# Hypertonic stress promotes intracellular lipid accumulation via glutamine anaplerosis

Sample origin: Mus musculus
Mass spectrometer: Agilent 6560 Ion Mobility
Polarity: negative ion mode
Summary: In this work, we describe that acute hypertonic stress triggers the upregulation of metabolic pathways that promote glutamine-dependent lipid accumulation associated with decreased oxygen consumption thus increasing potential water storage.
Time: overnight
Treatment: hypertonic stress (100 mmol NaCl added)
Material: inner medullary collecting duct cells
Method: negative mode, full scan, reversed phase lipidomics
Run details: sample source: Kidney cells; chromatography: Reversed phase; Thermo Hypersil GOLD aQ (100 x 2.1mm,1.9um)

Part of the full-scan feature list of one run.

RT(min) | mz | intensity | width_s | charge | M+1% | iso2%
21.43 | 469.0203 | 1.8e4 | 445 | - | - | -
21.45 | 244.9964 | 1.4e4 | 19 | - | - | -
21.45 | 230.9965 | 1.2e4 | 12 | - | - | -
21.47 | 337.0007 | 1.6e4 | 12 | - | - | -
21.48 | 304.9974 | 1.4e4 | 18 | - | - | -
21.50 | 635.0331 | 1.3e4 | 96 | - | - | -
21.50 | 178.9943 | 8.6e3 | 111 | - | - | -
21.50 | 238.9947 | 8.0e3 | 11 | - | - | -
21.50 | 202.9943 | 7.8e3 | 28 | - | - | -
21.53 | 743.0420 | 1.4e4 | 447 | - | - | -
21.53 | 265.0088 | 1.0e4 | 22 | - | - | -
21.55 | 315.0044 | 1.3e4 | 12 | - | - | -
21.55 | 313.2381 | 8.4e3 | 46 | - | - | -
21.55 | 666.5097 | 7.8e3 | 53 | - | - | -
21.62 | 503.0204 | 1.5e4 | 453 | - | - | -
21.62 | 271.0019 | 1.2e4 | 10 | - | - | -
21.63 | 343.0056 | 1.4e4 | 131 | - | - | -
21.63 | 262.9937 | 1.2e4 | 12 | - | - | -
21.63 | 251.0021 | 1.2e4 | 20 | - | - | -
21.63 | 263.0090 | 1.0e4 | 12 | - | - | -
21.65 | 1165.0773 | 7.9e3 | 110 | - | - | -
21.67 | 521.0228 | 1.3e4 | 118 | - | - | -
21.67 | 212.9975 | 1.0e4 | 102 | - | - | -
21.68 | 244.9958 | 1.3e4 | 17 | - | - | -
21.68 | 185.0277 | 1.1e4 | 328 | - | - | -
21.68 | 238.9949 | 8.0e3 | 52 | - | - | -
21.73 | 260.9997 | 1.0e4 | 28 | - | - | -
21.75 | 985.0620 | 1.1e4 | 443 | - | - | -
21.75 | 1179.0784 | 7.9e3 | 113 | - | - | -
21.76 | 421.0132 | 1.7e4 | 446 | - | - | -
21.78 | 304.9969 | 1.4e4 | 14 | - | - | -
21.80 | 289.0068 | 1.6e4 | 447 | - | - | -
21.80 | 315.0072 | 1.4e4 | 41 | - | - | -
21.80 | 1055.0705 | 1.0e4 | 391 | - | - | -
21.81 | 336.9993 | 1.6e4 | 25 | - | - | -
21.81 | 230.9877 | 1.4e4 | 61 | - | - | -
21.81 | 327.0018 | 1.3e4 | 86 | - | - | -
21.83 | 242.9913 | 1.5e4 | 9 | - | - | -
21.83 | 250.9942 | 1.3e4 | 8 | - | - | -
21.83 | 219.0034 | 1.2e4 | 94 | - | - | -
